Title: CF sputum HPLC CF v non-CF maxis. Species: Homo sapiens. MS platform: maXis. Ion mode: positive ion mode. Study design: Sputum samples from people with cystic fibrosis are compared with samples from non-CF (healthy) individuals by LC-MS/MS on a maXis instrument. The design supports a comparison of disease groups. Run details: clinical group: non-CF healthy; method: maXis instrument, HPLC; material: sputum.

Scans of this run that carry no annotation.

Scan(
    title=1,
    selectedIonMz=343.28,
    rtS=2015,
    msms=[(125.00, 10), (184.07, 100), (185.07, 14), (186.08, 6), (240.23, 8), (241.24, 6), (256.26, 6), (257.27, 6), (264.27, 53), (265.27, 18), (295.08, 6), (327.18, 6), (341.39, 6), (343.21, 4)]
)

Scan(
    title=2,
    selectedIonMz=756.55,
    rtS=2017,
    msms=[(102.36, 3), (146.98, 35), (158.96, 4), (164.99, 4), (184.07, 100), (185.08, 7), (361.27, 4), (441.24, 4), (478.32, 4), (500.31, 4), (551.50, 5), (552.52, 4), (573.48, 9), (697.47, 15), (698.47, 9), (723.40, 3), (756.55, 32)]
)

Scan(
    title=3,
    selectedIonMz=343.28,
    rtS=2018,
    msms=[(125.00, 19), (145.71, 7), (163.07, 6), (164.07, 6), (166.06, 5), (168.92, 6), (184.07, 100), (185.07, 14), (209.76, 6), (236.24, 6), (238.11, 7), (240.23, 15), (250.12, 6), (256.25, 5), (256.28, 15), (263.22, 6), (264.27, 85), (265.27, 19), (296.29, 11), (341.39, 7)]
)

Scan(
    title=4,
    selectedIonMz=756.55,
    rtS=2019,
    msms=[(146.98, 29), (184.07, 100), (185.08, 10), (242.93, 4), (361.27, 3), (441.23, 3), (478.33, 5), (500.30, 3), (551.50, 5), (573.49, 9), (577.52, 3), (697.48, 17), (698.48, 11), (756.55, 21)]
)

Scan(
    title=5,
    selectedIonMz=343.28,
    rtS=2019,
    msms=[(95.09, 5), (98.98, 6), (104.11, 4), (105.03, 6), (125.00, 10), (166.06, 6), (175.29, 6), (184.07, 100), (185.08, 4), (192.11, 5), (240.23, 8), (255.11, 6), (256.26, 10), (264.27, 45), (265.27, 11), (289.16, 5), (291.22, 5), (296.29, 5), (301.17, 5), (303.23, 5), (304.16, 5)]
)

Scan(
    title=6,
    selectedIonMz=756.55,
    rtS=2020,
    msms=[(107.08, 4), (146.98, 31), (184.07, 100), (185.07, 4), (361.27, 4), (362.28, 3), (363.28, 3), (441.23, 3), (500.31, 4), (551.50, 8), (573.48, 12), (574.48, 5), (575.47, 3), (697.47, 18), (698.47, 5), (725.55, 4), (756.54, 19)]
)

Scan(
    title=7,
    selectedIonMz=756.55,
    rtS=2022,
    msms=[(125.00, 3), (146.98, 24), (184.07, 100), (185.07, 6), (269.23, 4), (362.28, 3), (551.51, 5), (573.48, 9), (574.49, 4), (697.47, 7), (698.48, 3), (756.54, 15)]
)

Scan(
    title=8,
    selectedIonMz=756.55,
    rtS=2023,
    msms=[(146.98, 31), (184.07, 100), (185.07, 8), (226.95, 6), (361.27, 5), (362.91, 3), (551.50, 4), (552.51, 3), (573.48, 14), (574.48, 5), (697.47, 18), (698.47, 6), (756.54, 16)]
)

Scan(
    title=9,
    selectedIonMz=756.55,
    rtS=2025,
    msms=[(146.98, 35), (184.07, 100), (185.08, 8), (226.95, 3), (500.31, 5), (552.51, 4), (573.48, 10), (574.48, 7), (697.47, 16), (698.47, 4), (756.55, 12)]
)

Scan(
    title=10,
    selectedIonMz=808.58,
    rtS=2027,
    msms=[(67.22, 8), (91.83, 7), (125.00, 6), (146.98, 15), (147.98, 5), (162.60, 8), (184.07, 100), (185.07, 6), (226.95, 10), (272.01, 6), (330.89, 6), (332.91, 5), (361.28, 9), (362.92, 6), (387.28, 5), (498.89, 6), (527.27, 5), (558.89, 5), (625.51, 4), (697.45, 6), (725.53, 5), (726.46, 5), (749.50, 4), (750.49, 4), (756.52, 4), (757.54, 7)]
)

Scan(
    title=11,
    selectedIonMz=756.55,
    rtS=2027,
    msms=[(125.00, 4), (146.98, 31), (147.98, 3), (164.99, 5), (184.07, 100), (185.07, 5), (551.50, 5), (573.48, 6), (574.48, 7), (575.48, 3), (666.47, 4), (697.48, 11), (698.47, 5), (725.55, 4), (726.54, 3), (756.55, 15)]
)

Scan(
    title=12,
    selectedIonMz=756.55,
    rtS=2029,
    msms=[(146.98, 20), (184.07, 100), (185.08, 3), (226.95, 4), (361.27, 4), (362.27, 4), (551.49, 5), (552.51, 4), (573.48, 9), (574.49, 6), (697.47, 14), (698.48, 8), (756.55, 18)]
)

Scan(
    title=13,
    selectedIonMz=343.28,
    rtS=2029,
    msms=[(104.11, 8), (105.03, 7), (125.00, 23), (147.04, 7), (184.07, 100), (185.08, 11), (186.08, 7), (203.07, 6), (213.10, 6), (225.10, 7), (240.23, 14), (241.23, 6), (256.26, 11), (264.27, 56), (265.27, 32), (266.28, 4), (340.49, 7)]
)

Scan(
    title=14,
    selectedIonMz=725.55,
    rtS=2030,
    msms=[(104.11, 4), (114.20, 6), (115.07, 4), (122.10, 5), (125.00, 5), (146.98, 28), (164.01, 4), (170.06, 4), (171.14, 5), (183.91, 5), (184.07, 33), (226.95, 9), (228.20, 5), (242.93, 6), (243.02, 6), (248.24, 4), (280.90, 4), (316.19, 6), (359.26, 5), (384.18, 4), (442.86, 4), (520.50, 4), (523.52, 4), (542.49, 83), (543.49, 28), (543.57, 4), (544.49, 11), (545.50, 4), (551.50, 4), (655.13, 5), (665.14, 4), (666.48, 100), (667.49, 51), (668.48, 12), (669.50, 6), (725.55, 72)]
)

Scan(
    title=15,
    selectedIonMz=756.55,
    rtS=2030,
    msms=[(146.98, 25), (184.07, 100), (185.07, 5), (226.95, 6), (361.28, 3), (362.92, 3), (441.23, 3), (551.50, 7), (573.48, 17), (574.48, 4), (575.50, 4), (667.49, 3), (697.47, 9), (698.48, 8), (725.56, 3), (756.55, 19)]
)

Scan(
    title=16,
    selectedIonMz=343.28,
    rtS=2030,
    msms=[(78.71, 8), (97.10, 9), (125.00, 9), (125.06, 8), (163.07, 7), (176.07, 7), (183.69, 11), (184.07, 96), (185.07, 6), (189.04, 9), (240.23, 7), (256.26, 8), (264.27, 100), (265.26, 19), (277.84, 7), (296.30, 9), (340.39, 8), (341.21, 9), (341.25, 8), (343.22, 5)]
)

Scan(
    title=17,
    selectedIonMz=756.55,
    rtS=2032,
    msms=[(125.00, 5), (132.99, 3), (137.13, 3), (146.98, 43), (184.07, 100), (185.07, 11), (226.95, 4), (298.91, 3), (361.27, 9), (362.28, 4), (441.24, 5), (551.50, 4), (552.50, 4), (573.48, 17), (574.47, 6), (666.47, 5), (697.48, 17), (698.49, 11), (725.56, 6), (756.55, 19)]
)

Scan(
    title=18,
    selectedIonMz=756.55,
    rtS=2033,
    msms=[(146.98, 44), (184.07, 100), (185.07, 9), (239.24, 4), (361.27, 5), (362.27, 5), (441.24, 5), (442.24, 4), (478.35, 4), (500.31, 6), (542.49, 4), (551.49, 5), (573.48, 9), (574.49, 7), (613.54, 3), (697.48, 16), (698.48, 12), (723.51, 3), (725.55, 6), (756.55, 17)]
)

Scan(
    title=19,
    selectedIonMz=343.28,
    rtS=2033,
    msms=[(56.96, 5), (105.03, 5), (125.00, 8), (163.14, 6), (184.07, 100), (185.07, 5), (185.13, 6), (222.22, 5), (240.06, 5), (240.23, 5), (249.01, 5), (256.26, 8), (264.20, 5), (264.27, 56), (265.27, 16), (288.16, 6), (343.19, 6), (343.28, 6)]
)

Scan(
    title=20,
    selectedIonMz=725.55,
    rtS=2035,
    msms=[(112.84, 5), (125.00, 5), (146.98, 17), (147.98, 6), (164.99, 8), (184.07, 32), (185.07, 8), (206.05, 4), (226.95, 12), (256.26, 5), (304.27, 4), (316.19, 5), (317.93, 4), (362.92, 3), (367.27, 4), (381.12, 5), (437.20, 5), (448.85, 4), (502.50, 4), (503.49, 7), (520.50, 6), (523.50, 3), (524.47, 4), (542.49, 62), (543.49, 28), (574.50, 4), (619.80, 5), (666.48, 100), (667.48, 42), (668.49, 10), (669.49, 5), (708.91, 4), (725.55, 56)]
)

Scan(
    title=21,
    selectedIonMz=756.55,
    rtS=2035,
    msms=[(146.98, 19), (184.07, 100), (226.95, 4), (542.49, 3), (551.50, 5), (552.50, 3), (573.48, 7), (574.48, 7), (697.48, 10), (698.47, 7), (699.46, 3), (725.54, 6), (756.55, 23)]
)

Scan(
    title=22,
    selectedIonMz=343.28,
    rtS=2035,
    msms=[(87.55, 7), (105.03, 7), (125.00, 15), (170.59, 9), (184.07, 100), (185.08, 4), (187.08, 6), (205.14, 7), (217.14, 7), (240.23, 11), (240.60, 9), (241.24, 7), (256.26, 6), (264.21, 8), (264.27, 57), (265.27, 33), (266.27, 6), (268.36, 8), (276.88, 6), (305.16, 7), (341.31, 7)]
)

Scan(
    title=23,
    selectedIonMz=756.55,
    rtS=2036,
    msms=[(94.31, 3), (125.00, 5), (146.98, 37), (164.99, 4), (184.07, 100), (185.07, 5), (186.08, 5), (361.27, 6), (362.28, 5), (390.31, 4), (441.24, 3), (551.49, 7), (552.50, 4), (553.52, 4), (573.48, 12), (574.48, 7), (666.48, 5), (697.48, 13), (698.48, 6), (723.49, 3), (725.55, 6), (726.55, 3), (756.55, 17)]
)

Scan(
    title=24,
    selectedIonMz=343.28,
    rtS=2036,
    msms=[(104.10, 6), (106.05, 5), (125.00, 5), (125.06, 5), (184.07, 100), (185.07, 11), (205.20, 5), (217.12, 5), (241.12, 5), (241.23, 5), (256.26, 4), (257.27, 5), (264.08, 5), (264.27, 55), (265.27, 19), (268.15, 5), (301.20, 5), (340.42, 6), (341.26, 3)]
)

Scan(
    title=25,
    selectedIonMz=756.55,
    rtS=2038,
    msms=[(146.98, 26), (164.99, 4), (184.07, 100), (185.07, 5), (361.27, 4), (500.32, 3), (551.51, 5), (552.52, 3), (573.48, 16), (574.48, 9), (613.54, 6), (666.49, 3), (667.49, 4), (697.47, 15), (698.48, 9), (756.55, 20)]
)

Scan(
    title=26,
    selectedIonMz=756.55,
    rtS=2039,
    msms=[(146.98, 35), (184.04, 4), (184.07, 100), (184.36, 5), (185.08, 7), (226.95, 4), (239.23, 4), (361.27, 5), (551.50, 6), (551.55, 4), (552.50, 6), (573.48, 18), (574.49, 6), (612.52, 3), (697.48, 17), (698.48, 10), (725.55, 7), (756.55, 24)]
)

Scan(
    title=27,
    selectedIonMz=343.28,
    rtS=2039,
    msms=[(77.99, 5), (95.08, 5), (109.10, 6), (117.03, 5), (125.00, 9), (163.07, 5), (166.07, 7), (180.43, 6), (184.07, 100), (185.08, 10), (224.23, 5), (240.24, 15), (242.23, 5), (256.26, 4), (264.27, 41), (265.27, 15), (341.15, 6), (343.23, 5)]
)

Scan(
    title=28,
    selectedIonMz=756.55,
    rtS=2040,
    msms=[(125.00, 5), (146.98, 36), (184.07, 100), (185.08, 8), (361.27, 4), (551.49, 8), (573.48, 17), (574.49, 7), (575.49, 5), (666.48, 3), (697.47, 15), (698.48, 8), (699.49, 4), (723.49, 3), (725.55, 6), (754.53, 3), (756.55, 25)]
)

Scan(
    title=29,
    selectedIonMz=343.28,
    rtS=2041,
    msms=[(97.17, 4), (107.08, 5), (125.00, 11), (141.99, 5), (150.44, 5), (162.02, 5), (163.14, 5), (165.11, 4), (184.07, 100), (185.08, 4), (186.08, 4), (222.22, 10), (225.09, 5), (240.24, 9), (264.22, 4), (264.27, 34), (265.27, 17), (341.34, 4), (343.22, 7)]
)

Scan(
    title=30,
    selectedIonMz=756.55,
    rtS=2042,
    msms=[(125.00, 6), (127.32, 3), (146.92, 3), (146.98, 32), (184.07, 100), (185.08, 5), (226.95, 6), (307.30, 4), (361.27, 4), (391.31, 4), (392.29, 3), (441.23, 3), (442.24, 3), (551.50, 12), (552.51, 4), (573.48, 12), (574.50, 4), (666.48, 5), (667.48, 3), (697.47, 21), (698.48, 6), (725.56, 5), (726.56, 4), (756.55, 23)]
)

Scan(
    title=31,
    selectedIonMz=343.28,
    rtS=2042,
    msms=[(106.09, 7), (108.17, 5), (109.10, 6), (125.00, 10), (149.13, 5), (163.08, 5), (184.07, 100), (184.10, 6), (185.07, 13), (240.23, 13), (248.99, 7), (256.26, 5), (264.27, 40), (265.27, 9), (343.13, 5), (343.22, 4)]
)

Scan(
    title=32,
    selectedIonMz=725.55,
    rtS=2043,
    msms=[(51.74, 7), (104.11, 6), (121.10, 6), (125.00, 7), (146.98, 57), (164.15, 6), (164.98, 6), (184.07, 35), (189.17, 6), (206.06, 14), (226.95, 10), (326.83, 6), (337.27, 5), (388.27, 6), (455.31, 6), (471.27, 6), (482.69, 6), (514.00, 7), (520.51, 6), (542.30, 6), (542.49, 78), (543.49, 22), (544.49, 14), (545.50, 8), (584.49, 6), (666.37, 7), (666.48, 100), (666.60, 8), (667.48, 65), (668.48, 11), (669.48, 9), (669.53, 5), (682.44, 6), (697.48, 4), (725.55, 91)]
)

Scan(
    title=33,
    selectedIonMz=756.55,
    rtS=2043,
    msms=[(146.98, 25), (184.07, 100), (185.08, 6), (203.18, 4), (226.95, 5), (361.27, 4), (362.28, 4), (441.24, 4), (500.30, 5), (551.50, 8), (573.48, 15), (574.48, 5), (697.48, 13), (698.48, 8), (725.55, 4), (756.55, 14)]
)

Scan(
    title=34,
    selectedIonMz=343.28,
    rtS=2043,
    msms=[(107.08, 6), (109.10, 5), (121.10, 5), (125.00, 10), (132.90, 6), (163.07, 7), (183.96, 6), (184.07, 100), (185.08, 3), (206.12, 6), (224.74, 5), (234.34, 5), (240.23, 12), (241.23, 6), (256.26, 4), (264.27, 47), (265.27, 14), (266.28, 5), (341.16, 3), (341.20, 5)]
)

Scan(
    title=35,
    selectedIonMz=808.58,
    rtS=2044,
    msms=[(91.30, 7), (146.98, 13), (149.13, 7), (158.96, 6), (173.13, 6), (184.07, 100), (186.08, 7), (226.95, 6), (255.22, 8), (335.98, 7), (352.91, 8), (362.27, 9), (401.94, 5), (422.29, 8), (496.37, 6), (498.88, 11), (502.87, 7), (521.26, 18), (542.50, 10), (625.51, 12), (725.54, 5), (726.55, 6), (749.50, 12), (750.51, 14), (756.54, 4), (757.57, 5), (808.57, 18)]
)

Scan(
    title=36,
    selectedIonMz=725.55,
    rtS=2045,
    msms=[(125.00, 5), (146.98, 22), (164.99, 5), (184.07, 45), (206.05, 5), (226.95, 8), (227.94, 4), (257.05, 4), (337.29, 6), (348.74, 4), (353.83, 5), (362.92, 3), (424.90, 4), (430.92, 4), (444.24, 4), (502.49, 7), (520.50, 8), (521.50, 4), (522.51, 4), (541.83, 5), (542.21, 5), (542.49, 59), (542.56, 5), (543.49, 11), (544.50, 7), (544.85, 4), (577.51, 6), (623.38, 5), (666.48, 100), (667.34, 4), (667.48, 40), (668.48, 10), (669.48, 4), (670.51, 6), (725.55, 88)]
)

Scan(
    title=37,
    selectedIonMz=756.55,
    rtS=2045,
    msms=[(125.00, 4), (146.98, 32), (184.07, 100), (185.08, 6), (226.95, 4), (361.27, 3), (362.28, 3), (393.29, 3), (420.89, 4), (500.31, 5), (551.50, 7), (552.50, 4), (553.53, 4), (573.48, 14), (574.49, 9), (575.51, 3), (697.47, 11), (698.48, 12), (725.52, 5), (756.54, 17)]
)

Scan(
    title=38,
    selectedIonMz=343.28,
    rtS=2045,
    msms=[(69.46, 5), (96.89, 5), (105.03, 6), (110.10, 6), (125.00, 5), (184.07, 100), (185.08, 12), (197.11, 5), (198.22, 5), (217.16, 5), (236.24, 6), (240.24, 7), (242.24, 6), (256.26, 6), (257.27, 5), (262.96, 5), (264.26, 33), (265.27, 18), (277.17, 7), (283.27, 6), (325.14, 6), (341.18, 5), (343.20, 5)]
)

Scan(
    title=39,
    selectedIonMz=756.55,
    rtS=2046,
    msms=[(146.98, 32), (164.99, 5), (184.07, 100), (185.07, 4), (361.27, 7), (551.51, 7), (554.53, 3), (573.49, 11), (574.49, 6), (614.57, 3), (666.48, 5), (697.48, 14), (698.48, 10), (725.56, 3), (756.55, 24)]
)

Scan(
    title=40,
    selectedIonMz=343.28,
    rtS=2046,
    msms=[(67.29, 6), (125.00, 6), (130.12, 8), (135.12, 7), (137.13, 6), (163.07, 6), (164.93, 6), (180.16, 6), (183.87, 6), (184.07, 100), (185.07, 10), (186.08, 6), (240.23, 14), (256.26, 12), (264.26, 59), (265.27, 12), (265.35, 6), (266.27, 6), (314.04, 4), (343.22, 13)]
)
